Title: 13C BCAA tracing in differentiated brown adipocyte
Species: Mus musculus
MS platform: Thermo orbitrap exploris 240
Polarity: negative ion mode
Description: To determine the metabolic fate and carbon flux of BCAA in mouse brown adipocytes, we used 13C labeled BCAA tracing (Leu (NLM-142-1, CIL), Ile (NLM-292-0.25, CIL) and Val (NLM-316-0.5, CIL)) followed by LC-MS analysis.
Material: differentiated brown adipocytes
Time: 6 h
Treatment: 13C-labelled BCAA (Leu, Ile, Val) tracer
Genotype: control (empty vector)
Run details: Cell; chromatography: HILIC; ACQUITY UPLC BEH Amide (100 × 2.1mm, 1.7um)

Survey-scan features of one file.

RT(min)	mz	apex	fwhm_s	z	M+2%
0.65	299.0266	5.7e5	5	-	-
0.65	314.9280	5.1e5	4	-	-
0.65	265.0752	1.8e5	14	-	-
0.65	232.9791	1.7e5	6	-	-
0.65	267.0907	1.6e5	15	-	-
0.65	180.0302	1.6e5	5	-	-
0.65	336.9644	1.2e5	4	-	-
0.65	396.9307	1.2e5	5	-	-
0.65	437.0401	1.2e5	4	-	-
0.65	196.9942	1.1e5	13	-	-
0.65	374.8942	1.0e5	9	-	-
0.65	148.9702	1.0e5	10	-	-
0.65	109.9421	1.0e5	6	-	-
0.65	166.0816	8.4e4	6	-	-
0.66	82.9541	6.6e5	5	-	-
0.66	254.9612	6.1e5	4	-	-
0.66	84.9512	1.9e5	5	-	-
0.66	154.9475	1.9e5	4	-	-
0.66	121.9720	1.5e5	6	-	-
0.68	246.0079	8.8e5	4	-	-
0.68	113.9914	6.4e5	9	-	-
0.68	135.9452	5.1e5	8	-	-
0.68	169.0870	4.9e5	3	-	-
0.68	499.3278	3.3e5	3	-	-
0.68	137.9406	2.2e5	7	-	-
0.68	131.9444	1.4e5	8	-	-
0.69	130.9442	8.3e5	12	-	-
0.69	350.2082	8.2e5	3	-	-
0.69	115.9208	6.2e5	12	-	-
0.69	241.0871	2.7e5	3	-	-
0.69	155.0615	2.2e5	4	-	-
0.69	135.9210	9.4e4	9	-	-
0.71	144.0456	8.6e5	4	-	-
0.71	196.0252	7.1e5	3	-	-
0.71	177.0558	5.0e5	4	-	-
0.71	431.3013	4.7e5	3	-	-
0.71	193.0871	3.7e5	3	-	-
0.71	213.0155	3.2e5	8	-	-
0.71	98.0247	2.3e5	4	-	-
0.71	100.9336	1.4e5	9	-	-
0.71	197.0820	8.2e4	6	-	-
0.72	203.0743	1.0e6	3	-	-
0.72	277.1809	1.0e6	4	-	-
0.72	401.2907	9.4e5	5	-	-
0.72	177.0406	9.0e5	4	-	-
0.72	485.3121	5.8e5	3	-	-
0.72	223.1342	5.4e5	7	-	-
0.72	155.0714	4.8e5	5	-	-
0.72	309.1710	4.8e5	3	-	-
0.72	157.0060	2.8e5	5	-	-
0.72	393.2675	2.2e5	5	-	-
0.72	183.1390	2.1e5	3	-	-
0.72	179.0714	1.9e5	9	-	-
0.72	221.0671	1.8e5	3	-	-
0.73	356.1710	1.1e6	3	-	-
0.73	365.2669	7.8e5	3	-	-
0.73	238.9593	5.4e5	3	-	-
0.73	340.2101	3.6e5	3	-	-
0.73	235.1818	3.1e5	3	-	-
0.73	379.1971	2.9e5	3	-	-
0.73	151.0432	2.0e5	3	-	-
0.73	92.9280	1.4e5	15	-	-
0.73	136.8917	7.8e4	7	-	-
0.75	119.9470	6.4e5	14	-	-
0.75	143.9915	5.7e5	14	-	-
0.75	316.9213	5.5e5	5	-	-
0.75	225.9267	5.0e5	5	-	-
0.75	223.0201	3.8e5	7	-	-
0.75	116.9725	2.8e5	9	-	-
0.75	203.9624	2.6e5	9	-	-
0.75	235.9737	2.3e5	7	-	-
0.75	121.9441	1.9e5	23	-	-
0.75	236.9923	1.9e5	3	-	-
0.75	204.9245	1.6e5	18	-	-
0.75	305.0233	1.6e5	4	-	-
0.75	299.0064	1.2e5	3	-	-
0.75	118.9696	1.0e5	14	-	-
0.75	482.2950	9.2e4	7	-	-
0.75	234.9759	7.7e4	5	-	-
0.75	143.0714	7.3e4	5	-	-
0.76	231.9435	7.9e5	6	-	-
0.76	284.9705	3.6e5	5	-	-
0.76	253.1114	3.4e5	3	-	-
0.76	243.8994	3.0e5	6	-	-
0.76	244.8973	2.4e5	2	-	-
0.76	286.9675	2.4e5	3	-	-
0.76	401.8987	2.0e5	5	-	-
0.76	169.0174	2.0e5	5	-	-
0.76	289.9420	1.7e5	4	-	-
0.76	219.9776	1.2e5	5	-	-
0.76	225.1108	1.1e5	6	-	-
0.76	217.8781	1.0e5	3	-	-
0.76	248.0177	7.8e4	4	-	-
0.78	206.9613	1.0e6	7	1	-
0.78	179.0381	3.2e5	9	-	-
0.78	287.9450	2.7e5	4	-	-
0.78	245.0432	1.2e5	7	-	-
0.78	262.9230	1.0e5	4	-	-
0.78	355.0103	1.0e5	7	-	-
0.78	260.9260	9.8e4	4	-	-
0.78	302.0567	7.9e4	5	-	-
0.79	299.0822	2.3e5	9	-	-
0.79	292.0151	1.9e5	6	-	-
0.79	156.9635	1.4e5	4	-	-
0.79	294.0122	1.4e5	5	-	-
0.79	175.0683	8.3e4	9	-	-
0.79	135.0879	8.2e4	3	-	-
0.79	277.0876	7.1e4	12	-	-
0.80	135.0455	2.3e5	8	-	-
0.80	126.9360	2.2e5	12	-	-
0.80	216.0755	1.4e5	17	-	-
0.80	278.0123	1.2e5	16	-	-
0.80	298.9553	7.6e4	5	-	-
0.82	192.9456	8.6e5	3	-	-
0.82	193.0345	8.0e5	14	-	-
0.82	233.0530	3.6e5	12	-	-
0.82	195.0317	2.8e5	14	-	-
0.82	211.0588	2.8e5	11	-	-
0.82	214.0333	2.0e5	14	-	-
0.82	361.0320	1.5e5	9	-	-
0.82	375.1437	1.2e5	11	-	-
0.82	241.0215	9.0e4	11	-	-
0.82	363.0289	8.9e4	6	-	-
0.82	192.0314	7.7e4	5	-	-
0.83	563.3899	1.9e5	7	-	-
0.83	289.9591	1.1e5	7	-	-
0.83	228.0336	7.4e4	6	-	-
0.85	113.9914	4.7e5	7	-	-
0.85	377.2363	1.6e5	5	-	-
0.85	204.9538	1.3e5	27	-	-
0.85	184.9382	9.9e4	16	-	-
0.85	168.9893	7.1e4	10	-	-
0.86	253.2174	8.7e5	5	1	-
0.86	451.2061	2.5e5	8	-	-
0.86	351.0991	2.1e5	7	-	-
0.86	413.2978	1.5e5	7	-	-
0.86	305.0313	1.3e5	16	-	-
0.86	334.9024	1.2e5	6	-	-
0.86	457.3031	1.0e5	15	-	-
0.86	127.0036	9.9e4	7	-	-
0.86	175.0612	9.3e4	8	-	-
0.86	187.0146	9.2e4	13	-	-
0.86	286.1240	8.0e4	6	-	-
0.86	211.0055	6.9e4	6	-	-
0.87	309.1152	5.8e5	12	-	-
0.87	187.0422	3.1e5	23	-	-
0.87	378.1182	2.3e5	9	-	-
0.87	273.1109	1.8e5	15	-	-
0.87	209.0086	1.5e5	14	-	-
0.87	247.9177	1.5e5	29	-	-
0.87	233.9731	7.5e4	5	-	-
0.89	287.1210	5.0e5	14	-	-
0.89	206.9969	3.2e5	13	-	-
0.89	292.1378	2.7e5	12	-	-
0.89	137.9406	2.4e5	9	-	-
0.89	239.2018	1.3e5	3	-	-
0.89	219.0502	1.1e5	14	-	-
0.90	202.0705	6.0e5	12	-	-
0.90	236.0275	3.6e5	13	-	-
0.90	225.1861	3.3e5	4	-	-
0.90	507.0789	1.1e5	14	-	-
0.92	162.9399	4.0e5	83	-	-
0.92	124.9840	2.2e5	9	-	-
0.92	146.0247	2.2e5	28	-	-
0.92	202.0627	1.9e5	21	-	-
0.92	89.0429	1.8e5	15	-	-
0.92	71.0139	1.7e5	4	-	-
0.92	454.1929	1.3e5	10	-	-
0.92	202.0431	1.3e5	4	-	-
0.92	83.0251	8.6e4	10	-	-
0.92	617.2657	7.0e4	6	-	-
0.93	106.0776	6.5e5	9	-	-
0.93	135.9451	5.9e5	24	-	-
0.93	113.9915	4.2e5	15	-	-
0.93	213.1859	2.4e5	4	-	-
0.93	332.8955	2.1e5	10	-	-
0.93	173.0721	1.8e5	7	-	-
0.93	197.9328	1.2e5	3	-	-
0.93	202.0989	1.2e5	11	-	-
0.93	215.0380	1.0e5	7	-	-
0.95	112.9551	1.0e6	5	-	-
0.95	112.0041	4.1e5	13	-	-
0.95	190.9407	2.8e5	22	-	-
0.95	253.0403	1.6e5	49	-	-
0.96	143.1078	9.3e5	4	-	-
0.96	203.0743	8.5e5	8	-	-
0.96	133.0692	5.5e5	15	-	-
0.96	231.0638	3.8e5	14	-	-
0.96	95.9523	3.2e5	5	-	-
0.96	136.0801	3.2e5	16	-	-
0.96	223.0612	2.6e5	3	-	-
0.96	202.0659	2.5e5	11	-	-
0.96	205.0718	2.0e5	5	-	-
0.96	281.1339	1.8e5	3	-	-
0.96	327.0321	1.6e5	13	-	-
0.96	335.0097	1.2e5	4	-	-
0.98	205.9596	2.6e5	3	-	-
0.98	114.9948	2.4e5	27	-	-
0.98	340.9961	1.8e5	16	-	-
0.98	342.9931	1.5e5	13	-	-
0.98	121.9997	1.1e5	18	-	-
0.98	130.0140	8.6e4	13	-	-
0.98	130.9573	8.3e4	9	-	-
0.98	84.0091	7.2e4	17	-	-
0.99	171.1391	9.3e5	4	-	-
0.99	203.9625	5.6e5	4	-	-
0.99	505.0817	2.1e5	11	-	-
0.99	135.0624	2.0e5	8	-	-
0.99	158.9391	1.9e5	13	-	-
0.99	202.0540	1.6e5	10	-	-
0.99	431.9941	1.3e5	12	-	-
0.99	394.9231	1.3e5	10	-	-
0.99	404.9751	8.7e4	4	-	-
1.01	202.0682	4.3e5	7	-	-
1.01	364.9875	3.1e5	10	-	-
1.01	129.0591	2.1e5	10	-	-
1.01	560.9549	2.0e5	6	-	-
1.01	346.0129	1.5e5	12	-	-
1.01	558.9577	1.5e5	11	-	-
1.01	202.1025	1.4e5	21	-	-
1.01	202.1085	1.4e5	12	-	-
1.01	202.9771	1.1e5	34	-	-
1.01	521.0559	1.0e5	8	-	-
1.01	576.9292	9.2e4	8	-	-
1.01	406.9722	8.6e4	12	-	-
1.01	88.0404	7.4e4	7	-	-
1.02	351.0103	2.3e5	14	-	-
1.02	325.0350	2.0e5	25	-	-
1.02	357.0072	1.3e5	4	-	-
1.04	188.9451	7.1e5	14	-	-
1.04	334.9023	4.6e5	4	-	-
1.04	190.9428	4.5e5	7	-	-
1.04	190.9562	2.5e5	11	-	-
1.04	483.9709	2.3e5	4	-	-
1.04	126.9360	2.0e5	6	-	-
1.04	355.0103	1.9e5	7	-	-
1.04	481.9739	1.7e5	6	-	-
1.04	292.0152	1.6e5	4	-	-
1.04	306.1561	1.5e5	5	-	-
1.04	338.9094	8.3e4	5	-	-
1.05	311.1447	1.7e5	16	-	-
1.05	239.0232	1.4e5	6	-	-
1.05	101.0608	1.1e5	19	-	-
1.05	249.0983	1.1e5	4	-	-
1.05	94.9251	1.1e5	11	-	-
1.06	129.0195	7.4e5	6	-	-
1.06	148.0404	5.1e5	24	-	-
1.06	362.9903	4.4e5	15	-	-
1.06	195.0079	4.2e5	11	-	-
1.06	95.0251	1.8e5	9	-	-
1.06	417.8717	1.6e5	19	-	-
1.06	276.9297	1.5e5	16	-	-
1.06	223.9273	1.4e5	12	-	-
1.06	348.0099	9.7e4	11	-	-
1.06	562.9520	9.6e4	15	-	-
1.08	135.0795	1.1e6	5	-	-
1.08	333.8853	1.4e5	31	-	-
1.08	618.8249	1.3e5	12	-	-
1.08	374.8799	1.2e5	21	-	-
1.08	291.9777	6.9e4	8	-	-
1.09	418.8633	6.9e5	12	-	-
1.09	88.0040	4.7e5	18	-	-
1.09	106.0411	3.5e5	12	-	-
1.09	422.0780	2.0e5	8	-	-
1.09	334.9169	1.9e5	14	-	-
1.09	321.9894	1.4e5	5	-	-
1.09	149.9868	1.2e5	9	-	-
1.09	149.9593	1.2e5	20	-	-
1.09	489.8641	1.2e5	19	-	-
1.09	309.9530	1.1e5	8	-	-
1.09	215.0379	1.0e5	3	-	-
1.11	203.0867	6.2e5	36	-	-
1.11	353.0485	5.5e5	12	1	-
1.11	406.8834	4.9e5	14	-	-
1.11	216.9849	2.6e5	3	-	-
1.11	289.9801	1.5e5	13	-	-
1.11	425.9289	1.2e5	5	-	-
1.11	462.8452	7.5e4	10	-	-
1.12	246.9103	1.1e6	22	1	86
1.12	286.9367	8.2e5	18	-	-
1.12	203.0858	7.7e5	35	-	-
1.12	289.9031	4.5e5	17	-	-
1.12	384.9013	3.9e5	10	-	-
1.12	291.9004	3.3e5	13	-	-
1.12	222.9126	3.1e5	8	-	-
1.12	203.0772	3.1e5	10	-	-
1.12	224.9096	3.1e5	7	-	-
1.12	201.0585	1.8e5	6	-	-
1.12	178.9230	1.4e5	8	-	-
1.12	344.9754	1.3e5	5	-	-
1.12	127.0402	1.1e5	5	-	-
1.12	266.8785	9.3e4	16	-	-
1.12	501.8445	8.1e4	10	-	-
1.12	368.0201	7.4e4	8	-	-
1.14	203.0743	9.2e5	10	-	-
1.14	416.8661	6.0e5	14	-	-
1.14	326.9867	5.4e5	17	-	-
1.14	420.8604	3.8e5	13	-	-
1.14	250.9043	3.1e5	17	-	-
1.14	616.8278	2.2e5	13	-	-
1.14	262.8842	2.1e5	16	-	-
1.14	336.9134	2.0e5	12	-	-
1.14	271.9582	1.9e5	16	-	-
1.14	460.8481	1.5e5	15	-	-
1.14	330.9809	1.3e5	8	-	-
1.14	358.9066	1.3e5	21	-	-
1.14	154.0371	1.2e5	26	-	-
1.14	360.9035	1.0e5	12	-	-
1.14	630.8042	9.7e4	13	-	-
1.15	328.9838	3.3e5	18	-	-
1.15	143.1078	3.0e5	8	-	-
1.15	485.8702	2.0e5	7	-	-
1.15	487.8671	1.8e5	15	-	-
1.15	288.9337	1.8e5	17	-	-
1.15	612.8335	1.7e5	14	-	-
1.15	351.0040	1.1e5	11	-	-
1.15	149.0246	1.0e5	22	-	-
1.15	393.8826	9.5e4	10	-	-
1.15	118.9926	8.0e4	20	-	-
1.17	190.9437	1.0e6	10	-	-
1.17	101.0244	3.5e5	10	-	-
1.17	85.0295	2.4e5	15	-	-
1.17	264.8814	2.3e5	16	-	-
1.17	425.0590	2.0e5	8	-	-
1.17	218.0495	1.7e5	24	-	-
1.17	190.9352	1.5e5	9	-	-
1.17	369.0142	1.2e5	10	-	-
1.17	133.0507	1.2e5	6	-	-
1.17	422.8576	1.1e5	18	-	-
1.17	632.8019	1.0e5	12	-	-
1.17	249.9106	9.6e4	16	-	-
1.17	385.9046	8.2e4	5	-	-
1.17	284.2680	7.9e4	5	-	-
1.18	365.0197	7.7e5	10	1	72
1.18	508.3129	3.1e5	9	-	-
1.18	423.0618	3.0e5	7	-	-
1.18	614.8306	2.5e5	12	-	-
1.18	188.9639	2.5e5	10	-	-
1.18	201.0708	1.9e5	26	-	-
1.18	323.0097	1.9e5	8	-	-
1.18	193.0721	1.7e5	6	-	-
1.18	175.0612	1.7e5	4	-	-
1.18	331.8882	1.4e5	19	-	-
1.18	103.0401	8.6e4	6	-	-
1.18	241.0731	8.0e4	6	-	-
1.20	165.8944	1.0e6	5	-	-
1.20	163.0401	9.2e5	10	1	-
1.20	292.8576	3.3e5	4	-	-
1.20	211.0382	3.2e5	8	-	-
1.20	182.8252	1.8e5	4	-	-
1.20	274.9327	1.8e5	22	-	-
1.20	201.0071	1.7e5	25	-	-
1.20	181.8684	1.5e5	4	-	-
1.20	419.8666	1.3e5	17	-	-
1.20	141.9146	1.2e5	6	-	-
1.20	294.8548	1.0e5	4	-	-
1.20	458.8511	9.1e4	12	-	-
1.21	163.8965	8.6e5	5	-	-
1.21	188.9613	2.6e5	10	-	-
1.21	180.8420	2.2e5	8	-	-
1.21	178.8443	2.1e5	3	-	-
1.21	306.1561	1.8e5	7	-	-
1.21	635.2762	1.7e5	8	-	-
1.21	143.9125	1.7e5	8	-	-
1.21	290.8600	1.6e5	4	-	-
1.21	249.1133	1.5e5	14	-	-
1.21	250.8722	1.5e5	3	-	-
1.21	637.2737	1.1e5	4	-	-
1.21	483.1351	1.0e5	10	-	-
1.21	335.8499	8.4e4	4	-	-
1.21	84.0091	7.7e4	11	-	-
1.22	203.0742	8.8e5	10	-	-
1.22	296.0990	1.8e5	6	-	-
1.22	244.0245	1.8e5	10	-	-
1.22	269.0800	1.7e5	8	-	-
1.22	260.9552	1.5e5	4	-	-
1.22	179.8707	1.2e5	8	-	-
1.22	372.9843	9.5e4	4	-	-
1.22	98.0248	9.4e4	4	-	-
1.24	293.1247	2.9e5	7	-	-
1.24	278.0567	1.7e5	4	-	-
1.24	150.0232	1.7e5	4	-	-
1.24	350.0168	1.1e5	14	-	-
1.25	356.1711	4.2e5	9	1	-
1.25	202.0515	2.6e5	11	-	-
1.25	346.0128	1.4e5	11	-	-
1.25	207.0049	1.2e5	31	-	-
1.25	323.0024	1.0e5	10	-	-
1.25	485.1315	9.6e4	4	-	-
1.25	325.1846	7.6e4	19	-	-
1.27	293.1761	7.4e5	10	1	-
1.27	202.0605	5.0e5	9	-	-
1.27	229.1446	1.7e5	6	-	-
1.27	157.0507	1.6e5	7	-	-
1.27	342.9931	1.4e5	9	-	-
1.27	293.9945	1.1e5	8	-	-
1.27	180.9342	1.0e5	10	-	-
1.27	374.8798	9.2e4	4	-	-
1.28	133.0692	4.0e5	13	-	-
1.28	135.0834	3.5e5	9	-	-
